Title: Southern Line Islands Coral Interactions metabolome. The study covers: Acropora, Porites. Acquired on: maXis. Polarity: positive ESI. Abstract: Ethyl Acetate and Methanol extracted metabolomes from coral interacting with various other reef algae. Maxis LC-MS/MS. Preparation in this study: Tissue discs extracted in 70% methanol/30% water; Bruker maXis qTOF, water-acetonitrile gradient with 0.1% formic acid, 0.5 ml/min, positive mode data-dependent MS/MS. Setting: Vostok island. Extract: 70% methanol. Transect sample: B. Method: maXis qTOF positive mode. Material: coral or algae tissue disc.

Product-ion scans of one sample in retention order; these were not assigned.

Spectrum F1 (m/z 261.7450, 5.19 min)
m/z I
109.144 36
110.036 40
132.052 40
172.161 40
188.092 37
190.164 40
190.244 40
204.207 38
206.200 46
212.142 35
213.228 43
222.226 43
222.741 68
223.237 62
230.735 76
237.132 46
240.241 38
243.728 100
244.225 40
244.733 35
252.734 46
253.738 63

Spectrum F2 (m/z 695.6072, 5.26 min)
m/z I
121.154 17
135.105 14
141.185 16
235.187 12
287.336 14
297.283 12
327.274 17
338.324 13
356.787 18
357.318 15
391.439 11
397.043 12
412.448 10
464.947 12
496.283 19
500.210 14
518.162 15
533.466 15
574.929 15
583.263 17
629.965 11
695.609 100

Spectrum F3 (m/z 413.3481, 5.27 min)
m/z I
94.105 28
118.141 39
119.130 28
128.091 31
154.144 28
157.116 27
190.244 33
193.207 28
210.265 32
219.139 27
229.137 26
244.244 26
248.141 29
261.154 32
281.251 30
293.230 32
301.253 30
321.153 29
323.120 100
332.658 29
366.185 27
394.446 33

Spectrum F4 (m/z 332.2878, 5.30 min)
m/z I
124.097 49
135.107 44
136.125 48
145.122 41
172.163 37
173.204 36
187.021 36
203.185 48
220.222 48
226.092 37
229.215 45
233.995 39
234.236 56
240.229 38
241.044 39
254.005 43
268.077 45
273.270 45
286.308 42
291.032 58
297.036 51
323.121 100

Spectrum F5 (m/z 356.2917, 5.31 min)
m/z I
105.110 35
113.033 39
119.132 34
126.011 35
142.118 44
147.090 45
151.141 38
166.147 35
171.115 35
177.077 35
181.136 38
186.161 41
189.082 35
194.170 68
213.940 42
229.152 39
275.232 100
275.737 39
279.139 36
310.323 35
314.279 50
337.248 37

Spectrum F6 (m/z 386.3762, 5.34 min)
m/z I
107.130 32
116.090 31
134.089 33
135.015 29
183.141 67
186.066 30
201.161 100
219.178 89
226.223 54
237.194 51
240.229 28
245.206 30
253.130 29
255.209 38
261.154 29
270.186 36
285.221 39
291.018 32
314.048 34
327.292 28
345.190 40
351.289 34

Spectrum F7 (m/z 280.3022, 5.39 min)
m/z I
97.973 41
99.022 43
119.062 56
123.136 39
127.014 37
139.008 40
158.156 43
164.949 43
183.146 100
194.981 51
201.158 47
201.186 42
210.923 37
217.202 44
219.021 37
224.115 42
229.770 44
234.943 65
237.047 57
239.989 43
254.262 38
261.206 43

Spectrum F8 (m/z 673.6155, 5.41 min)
m/z I
118.137 38
131.138 38
133.116 38
135.172 46
147.172 41
149.190 35
157.156 36
159.178 76
161.198 54
171.180 54
189.207 38
190.214 38
215.264 67
216.264 58
229.285 38
239.277 81
257.292 100
331.360 35
430.026 38
553.942 38
555.133 54
671.601 39

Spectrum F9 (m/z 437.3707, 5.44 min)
m/z I
105.118 39
149.156 35
182.059 35
194.173 44
217.140 33
217.246 37
220.136 36
233.161 39
239.261 36
250.178 34
250.276 73
251.192 48
275.978 37
305.257 35
306.161 38
322.124 50
324.242 37
333.272 35
348.999 37
351.188 44
379.361 40
437.369 100

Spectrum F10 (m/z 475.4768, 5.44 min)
m/z I
92.062 17
136.986 16
147.174 19
165.151 18
196.086 18
214.098 18
221.168 16
244.061 19
250.276 100
251.224 22
257.248 20
258.139 23
273.965 16
313.339 17
316.380 16
368.790 17
388.381 16
410.381 19
413.755 20
417.045 17
429.451 27
475.476 75

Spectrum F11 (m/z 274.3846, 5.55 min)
m/z I
106.131 40
108.059 44
153.014 42
159.974 34
162.986 41
172.187 49
181.026 31
199.003 35
200.921 26
217.024 74
221.992 52
224.037 39
227.016 34
229.016 25
235.045 100
246.983 31
251.205 44
251.966 29
256.081 26
261.103 46
271.011 34
272.268 37

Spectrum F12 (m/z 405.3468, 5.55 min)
m/z I
119.137 15
124.046 10
127.093 15
129.838 17
159.061 11
205.124 14
206.152 15
234.150 11
265.213 11
266.232 13
276.243 12
306.060 12
308.720 11
322.796 13
324.278 13
332.162 26
350.182 100
352.189 12
357.304 12
358.798 12
368.197 34
403.421 13

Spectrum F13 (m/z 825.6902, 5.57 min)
m/z I
135.103 17
275.235 16
323.121 16
366.185 100
384.198 58
385.207 16
386.211 16
407.366 16
412.950 15
511.028 15
517.112 16
528.298 43
546.315 26
602.494 22
635.272 16
645.552 42
646.630 15
663.556 19
730.533 15
764.611 15
807.675 17
808.705 16

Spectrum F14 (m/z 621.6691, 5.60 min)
m/z I
135.054 8
135.137 10
141.147 10
233.101 10
269.029 9
281.081 9
319.311 9
320.387 8
357.291 8
395.043 10
413.431 8
414.358 10
419.475 9
437.384 10
446.956 8
458.224 9
479.994 10
509.010 9
570.532 9
582.634 8
585.573 8
621.670 100

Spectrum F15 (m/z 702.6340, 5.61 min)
m/z I
96.120 87
169.165 85
175.211 73
176.212 75
209.221 69
262.326 65
267.282 91
299.228 71
339.309 58
387.362 65
397.043 56
431.282 69
463.698 64
535.933 62
540.500 100
552.150 64
565.541 84
603.149 67
609.550 58
611.045 87
627.066 62
637.647 62

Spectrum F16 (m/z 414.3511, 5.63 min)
m/z I
101.128 49
119.129 58
121.146 69
132.153 53
133.117 100
187.187 58
188.108 57
219.136 49
223.251 52
242.143 55
263.164 53
268.289 46
275.238 46
279.046 56
290.187 52
311.141 58
332.364 59
333.291 93
334.807 47
360.307 65
366.813 49
384.193 65

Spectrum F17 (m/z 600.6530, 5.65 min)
m/z I
169.059 21
173.121 15
178.175 17
188.141 18
197.150 14
250.215 18
259.234 16
277.134 15
294.226 22
331.353 15
351.017 16
357.811 15
369.302 14
375.267 16
398.115 14
402.983 16
558.976 17
561.968 17
564.287 15
582.638 100
583.638 53
600.650 33

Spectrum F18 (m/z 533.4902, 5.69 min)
m/z I
117.116 9
132.162 7
156.130 8
203.128 7
224.115 9
254.027 11
270.297 9
275.268 8
298.217 8
300.073 8
320.390 13
333.297 9
349.347 8
402.077 9
431.092 8
448.919 7
451.394 10
487.449 12
487.502 9
507.515 8
510.803 9
533.488 100

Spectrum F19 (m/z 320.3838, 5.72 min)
m/z I
97.102 17
105.110 21
109.148 23
115.080 20
135.112 19
137.000 20
173.003 23
179.031 20
191.041 18
191.079 18
196.209 17
199.164 18
209.234 100
220.961 17
223.085 24
227.200 20
235.037 18
261.244 22
263.256 19
266.037 22
272.163 19
320.387 17

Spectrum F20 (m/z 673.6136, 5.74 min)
m/z I
119.132 76
135.171 27
137.149 26
161.194 24
163.125 35
163.212 26
171.185 24
185.210 28
199.176 24
215.260 32
229.285 40
230.287 25
240.283 25
242.294 24
243.306 48
257.291 100
259.311 62
261.328 24
332.306 24
351.393 32
671.597 100
673.617 50

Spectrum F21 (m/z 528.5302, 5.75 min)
m/z I
109.142 73
131.140 73
131.175 63
173.207 63
195.109 73
197.024 84
211.230 66
213.245 73
275.238 81
275.740 84
303.222 66
320.322 79
337.168 73
355.116 65
358.014 66
374.269 66
385.285 66
394.339 73
408.190 73
422.182 100
428.031 81
488.047 71

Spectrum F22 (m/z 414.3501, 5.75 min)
m/z I
104.100 46
119.136 81
131.071 55
133.123 65
213.251 54
233.247 47
263.172 51
283.191 47
293.189 51
294.018 47
303.275 48
314.697 57
323.089 47
333.712 55
348.096 50
355.322 48
357.318 49
358.308 52
371.317 47
374.296 55
390.306 56
414.349 100

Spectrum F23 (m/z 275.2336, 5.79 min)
m/z I
96.052 34
99.013 60
103.079 35
106.113 35
106.129 37
107.130 43
113.034 54
125.037 32
129.999 38
131.052 100
131.137 32
145.124 39
149.073 58
177.199 33
181.193 32
194.174 46
197.189 32
199.009 54
201.015 33
203.106 38
228.110 36
235.042 59

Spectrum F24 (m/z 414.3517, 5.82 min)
m/z I
130.131 76
133.121 36
159.066 41
183.170 37
185.044 33
191.118 37
228.155 46
237.160 44
243.172 33
263.162 46
275.730 57
277.250 33
301.253 35
301.309 36
333.796 35
334.039 40
345.756 41
360.002 34
370.313 36
403.867 35
404.960 35
414.348 100

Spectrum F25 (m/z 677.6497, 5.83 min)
m/z I
93.109 35
109.145 28
119.131 47
121.150 27
135.165 35
145.110 27
159.183 48
161.197 41
163.125 46
164.986 35
216.264 37
240.277 33
241.288 41
243.308 49
259.310 66
260.312 43
261.327 100
262.331 41
335.397 38
351.398 33
353.413 35
439.430 27

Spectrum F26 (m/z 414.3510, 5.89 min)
m/z I
107.130 15
119.115 15
119.131 21
147.090 16
151.139 18
189.197 15
191.112 15
228.151 16
263.165 67
264.164 15
266.258 16
275.238 20
277.250 29
288.251 16
300.193 15
300.701 16
333.288 25
350.831 16
357.303 15
358.802 26
405.356 16
414.351 100

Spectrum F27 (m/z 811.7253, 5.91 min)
m/z I
171.172 67
225.239 55
227.041 74
308.346 55
337.204 58
380.242 100
395.399 73
424.394 56
429.502 77
451.284 62
533.500 68
539.524 62
563.541 62
568.788 62
578.255 65
661.833 53
673.539 68
697.630 55
698.455 73
699.636 56
714.940 68
811.720 80

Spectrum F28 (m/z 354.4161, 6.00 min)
m/z I
91.092 38
93.107 38
93.906 32
107.129 64
113.037 32
117.118 31
121.145 45
123.161 32
131.053 100
147.087 40
149.194 49
152.080 34
160.188 47
171.154 37
171.186 33
192.046 32
203.102 35
205.150 36
208.166 34
238.253 32
317.307 54
332.306 36

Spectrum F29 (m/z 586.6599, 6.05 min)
m/z I
123.130 32
184.147 59
219.136 32
239.828 34
269.245 35
276.773 30
284.230 30
289.270 79
290.280 44
295.220 37
320.388 100
323.318 31
323.376 34
331.320 32
333.293 57
333.323 30
392.961 31
428.879 32
429.147 30
437.364 55
491.523 30
501.560 35

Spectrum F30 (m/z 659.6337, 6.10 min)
m/z I
78.049 38
109.143 39
127.088 36
129.105 56
145.110 58
147.177 55
163.128 42
173.210 33
177.214 34
190.241 39
209.224 33
243.304 34
315.156 84
316.752 39
323.311 33
335.394 77
350.305 35
437.369 100
504.167 46
514.345 35
548.209 33
571.447 61

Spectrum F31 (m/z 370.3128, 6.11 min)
m/z I
105.112 47
113.099 48
117.133 55
135.172 52
143.138 60
164.992 54
180.949 60
203.108 51
213.248 49
228.145 100
235.190 62
236.202 48
266.219 54
273.771 69
289.254 67
295.056 52
313.315 54
325.261 51
330.209 59
338.364 52
345.290 54
370.311 69

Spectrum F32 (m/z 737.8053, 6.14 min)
m/z I
149.193 24
194.201 22
305.197 24
318.270 28
323.304 23
337.263 26
347.229 25
373.203 22
379.152 22
398.854 28
437.375 44
440.391 22
468.438 26
473.557 22
475.374 22
519.010 25
575.459 29
583.013 26
597.550 27
644.516 23
724.118 25
737.805 100

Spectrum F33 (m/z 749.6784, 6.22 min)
m/z I
164.990 15
174.099 21
215.121 16
277.246 18
353.011 15
389.406 19
415.250 16
419.447 18
429.881 19
437.471 15
437.525 17
449.430 20
460.391 15
503.072 18
535.551 23
540.523 18
558.209 26
569.482 15
594.474 16
618.240 15
656.268 20
749.678 100

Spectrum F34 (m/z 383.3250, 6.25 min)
m/z I
101.981 47
133.115 48
135.080 55
156.098 53
169.106 55
169.168 48
181.118 47
192.173 55
199.229 53
221.206 60
228.147 100
233.079 49
269.241 51
273.234 51
297.197 48
302.267 58
302.775 54
303.274 48
330.028 48
333.374 53
367.690 53
374.820 57

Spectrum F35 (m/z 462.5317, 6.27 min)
m/z I
132.153 67
143.107 29
143.143 33
157.164 33
158.165 48
161.199 34
205.210 31
211.212 29
215.101 33
219.219 29
238.179 31
250.278 29
271.037 29
279.229 31
284.747 31
350.361 31
351.353 28
364.217 29
392.003 35
401.351 31
407.985 29
462.527 100

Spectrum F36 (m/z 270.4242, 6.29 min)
m/z I
93.069 82
98.974 61
99.028 65
117.938 73
118.965 65
131.048 69
136.983 88
139.018 96
141.090 65
153.118 75
154.112 100
164.076 67
172.129 69
180.997 82
183.103 71
197.018 63
209.181 61
213.018 75
217.862 80
219.178 67
225.006 71
238.197 61

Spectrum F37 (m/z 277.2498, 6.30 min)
m/z I
91.091 16
93.107 21
110.060 16
113.034 34
116.943 18
117.071 17
131.053 100
138.078 14
147.089 38
149.072 47
156.098 65
159.063 19
191.098 19
199.011 19
203.101 17
205.119 15
217.030 17
217.126 23
221.124 16
227.112 16
233.131 20
235.047 16

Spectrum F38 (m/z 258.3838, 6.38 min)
m/z I
119.132 38
124.057 48
161.189 38
163.184 40
170.161 48
171.172 45
181.029 51
186.172 43
194.987 49
196.187 40
198.996 72
199.023 53
201.009 48
211.016 64
217.022 71
223.150 52
235.041 80
238.041 51
242.177 39
246.236 40
253.048 47
256.313 100

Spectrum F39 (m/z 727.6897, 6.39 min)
m/z I
117.115 47
133.157 47
145.109 64
149.162 54
159.031 49
159.179 71
171.186 52
175.217 68
181.182 47
189.206 52
197.208 48
199.232 47
201.209 47
209.261 53
269.335 77
293.348 70
311.371 83
312.364 70
403.449 100
537.526 54
563.602 62
583.595 48

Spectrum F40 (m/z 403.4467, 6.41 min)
m/z I
111.019 65
118.999 62
123.158 76
127.091 69
147.172 93
159.182 100
190.156 61
209.218 69
219.228 61
247.064 66
249.086 69
267.324 65
277.187 61
289.265 72
290.269 69
292.011 81
301.294 74
305.326 62
309.048 63
317.273 97
353.301 65
354.310 74

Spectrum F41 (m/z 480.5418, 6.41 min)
m/z I
55.083 43
125.048 72
142.083 52
158.171 42
171.079 39
184.101 40
184.146 100
188.133 50
189.164 41
207.159 38
226.136 39
226.178 42
245.272 39
251.224 40
289.208 44
290.184 39
291.226 41
335.088 42
354.201 46
367.339 47
432.332 39
436.427 39

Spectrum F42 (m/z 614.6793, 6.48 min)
m/z I
178.175 10
191.222 10
222.247 10
275.248 10
282.056 10
305.309 12
309.293 10
312.142 12
362.392 10
399.809 10
433.310 10
474.385 11
511.501 14
529.030 9
551.490 9
576.591 11
577.499 10
582.639 100
583.646 23
584.622 9
585.653 10
610.037 11

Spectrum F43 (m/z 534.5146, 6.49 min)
m/z I
109.144 42
112.991 40
133.155 40
147.172 50
149.193 50
243.309 80
251.221 41
261.326 100
262.331 68
277.240 66
277.757 41
391.290 42
392.011 41
427.393 46
436.252 50
445.401 43
450.747 42
481.723 55
493.108 54
526.839 41
532.483 47
534.509 63

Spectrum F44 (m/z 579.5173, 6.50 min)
m/z I
116.153 16
149.078 14
220.160 19
231.084 15
249.105 33
305.320 14
308.248 15
316.334 15
317.340 20
341.190 22
353.409 100
354.415 48
367.352 14
368.354 21
416.365 16
425.982 16
495.893 15
525.491 20
562.601 21
571.374 17
577.588 21
577.616 21

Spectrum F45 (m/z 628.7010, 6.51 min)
m/z I
109.148 36
176.124 37
237.212 44
310.295 37
321.285 36
341.384 41
343.325 40
352.368 35
355.803 37
373.772 37
375.313 41
443.437 38
496.740 38
536.228 37
542.506 38
554.561 39
561.528 59
591.464 37
610.386 36
610.678 100
611.690 59
626.637 49

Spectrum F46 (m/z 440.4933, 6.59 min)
m/z I
99.024 100
113.046 49
124.062 40
142.078 39
155.070 72
165.189 39
170.023 61
201.243 55
223.147 43
235.184 40
249.108 41
265.272 36
286.166 39
337.259 57
341.377 45
345.005 43
349.300 42
370.271 38
370.336 48
379.370 44
419.324 43
438.514 45

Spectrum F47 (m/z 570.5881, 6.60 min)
m/z I
147.194 7
155.074 6
175.140 7
184.148 100
185.152 16
233.280 6
263.204 6
269.303 6
278.023 7
293.258 6
293.755 6
301.270 9
306.339 6
324.307 7
339.405 7
389.464 8
390.454 10
428.076 6
509.467 6
531.133 7
568.573 6
570.594 14

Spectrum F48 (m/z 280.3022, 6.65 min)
m/z I
97.047 24
101.030 24
102.966 24
107.091 31
118.966 41
123.128 25
136.987 100
142.078 28
149.085 82
155.000 36
164.982 25
165.048 25
168.098 24
171.099 25
173.021 41
175.028 35
180.997 27
184.190 30
195.164 54
204.133 24
224.218 77
255.225 28

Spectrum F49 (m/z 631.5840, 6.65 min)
m/z I
70.076 44
119.138 47
123.086 43
127.088 43
133.155 41
149.125 42
155.074 100
243.051 40
286.213 59
297.266 60
307.270 40
308.164 51
308.283 54
323.288 50
335.383 54
371.357 41
372.357 43
373.722 45
408.975 58
416.720 56
467.005 63
573.617 42

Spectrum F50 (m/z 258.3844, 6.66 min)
m/z I
72.885 23
97.100 23
99.079 24
107.124 22
118.966 65
125.146 22
132.048 21
136.982 100
137.018 32
139.013 27
155.003 24
161.181 25
166.057 23
170.180 32
171.170 26
173.019 46
175.014 26
199.001 24
214.196 28
221.031 31
232.180 25
245.202 32

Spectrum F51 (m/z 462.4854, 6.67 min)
m/z I
121.012 14
146.053 16
177.061 18
179.097 11
203.223 11
223.182 10
239.229 9
267.746 10
284.195 9
303.078 9
339.414 12
340.421 10
343.393 10
359.176 10
401.447 9
407.382 9
417.413 23
418.411 10
419.417 100
420.423 15
421.449 14
423.411 10

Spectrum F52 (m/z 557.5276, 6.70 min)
m/z I
95.120 21
100.082 19
125.047 34
135.167 19
136.136 21
137.182 33
173.198 21
174.060 21
191.067 40
235.208 20
239.150 23
256.144 20
258.110 22
313.388 100
314.392 48
350.761 20
351.003 21
354.330 21
435.288 22
439.013 22
482.962 23
555.422 21

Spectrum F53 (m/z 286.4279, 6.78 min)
m/z I
101.007 52
119.126 41
125.044 41
131.046 46
136.979 53
141.004 41
143.001 45
147.024 43
156.158 49
162.060 45
184.141 42
195.009 100
197.000 53
198.996 44
207.024 80
211.047 42
215.018 45
224.236 48
236.075 52
241.099 49
246.138 54
256.099 53

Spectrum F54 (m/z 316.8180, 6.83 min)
m/z I
95.123 31
106.092 32
138.062 31
161.013 35
169.062 32
172.116 34
184.145 49
196.164 32
197.186 35
211.016 32
222.105 36
229.070 35
250.757 32
258.229 39
260.764 100
261.775 34
264.148 31
269.774 69
279.076 31
295.326 48
296.172 56
315.312 32

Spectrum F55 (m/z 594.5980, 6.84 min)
m/z I
116.155 14
121.146 15
133.136 14
147.039 24
184.147 51
208.079 19
240.272 16
315.220 14
338.145 15
354.951 14
389.464 38
482.565 19
491.442 18
508.898 15
509.473 100
510.475 15
523.407 17
534.671 17
535.503 68
536.499 38
537.519 17
538.503 17

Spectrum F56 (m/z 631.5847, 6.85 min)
m/z I
99.022 69
106.082 82
133.139 82
149.152 76
149.198 57
155.075 100
161.200 62
203.244 64
209.106 67
215.264 94
217.278 85
227.047 63
227.267 86
235.242 60
243.113 60
371.380 62
390.467 69
436.440 58
442.327 77
485.396 69
521.005 57
617.651 58

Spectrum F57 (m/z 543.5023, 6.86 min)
m/z I
55.027 14
125.166 14
147.076 100
147.099 16
148.079 14
155.134 17
165.092 96
184.148 20
198.129 16
214.972 13
245.095 14
267.276 14
375.051 15
375.340 16
389.280 16
440.378 14
454.376 15
461.417 14
491.461 15
503.559 18
507.432 19
543.509 19

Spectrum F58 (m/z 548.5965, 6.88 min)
m/z I
133.139 7
133.155 7
149.156 6
184.148 100
203.088 5
206.206 6
215.153 7
221.097 6
248.308 5
249.288 7
273.224 5
281.001 6
287.187 7
289.272 6
303.277 6
323.197 5
407.403 6
445.454 8
474.819 6
518.054 5
530.586 8
548.603 16

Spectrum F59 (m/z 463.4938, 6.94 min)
m/z I
123.130 5
131.856 6
151.132 5
156.138 7
171.133 6
180.213 6
191.184 7
208.215 5
213.126 5
228.201 5
328.262 6
337.406 7
370.309 5
375.012 6
383.322 6
399.992 6
412.000 9
431.414 7
431.530 6
461.492 5
461.506 10
463.495 100

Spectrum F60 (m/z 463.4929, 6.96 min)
m/z I
131.125 5
135.172 4
166.128 5
168.173 5
202.147 5
213.170 5
218.230 5
231.269 4
237.221 5
270.972 4
318.373 4
324.967 5
335.328 5
357.321 5
383.312 7
385.336 6
403.359 6
405.412 5
446.493 5
461.473 5
461.511 7
463.494 100

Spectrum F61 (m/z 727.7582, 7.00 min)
m/z I
117.133 15
129.141 14
195.176 16
276.270 16
291.161 15
305.253 15
315.309 16
335.368 19
381.349 16
388.444 14
403.407 16
403.455 18
406.451 15
414.427 14
419.365 21
419.391 14
460.519 15
524.530 14
559.207 16
593.979 20
626.797 17
727.759 100

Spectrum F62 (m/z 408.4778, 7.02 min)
m/z I
111.124 39
151.142 40
164.167 44
170.150 78
179.149 46
207.001 39
208.235 47
211.158 42
215.188 40
219.010 47
228.083 44
259.148 45
260.762 45
287.184 39
292.312 48
295.234 39
298.994 40
346.415 42
365.293 52
372.453 50
390.460 100
405.396 53

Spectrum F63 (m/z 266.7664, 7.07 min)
m/z I
99.022 34
104.143 43
114.032 35
123.163 40
125.055 49
130.079 33
139.034 40
149.195 40
152.073 40
153.074 39
163.013 100
163.177 61
169.139 42
181.033 35
184.146 38
188.007 38
188.029 38
198.929 36
215.098 36
224.109 42
249.043 40
253.152 44
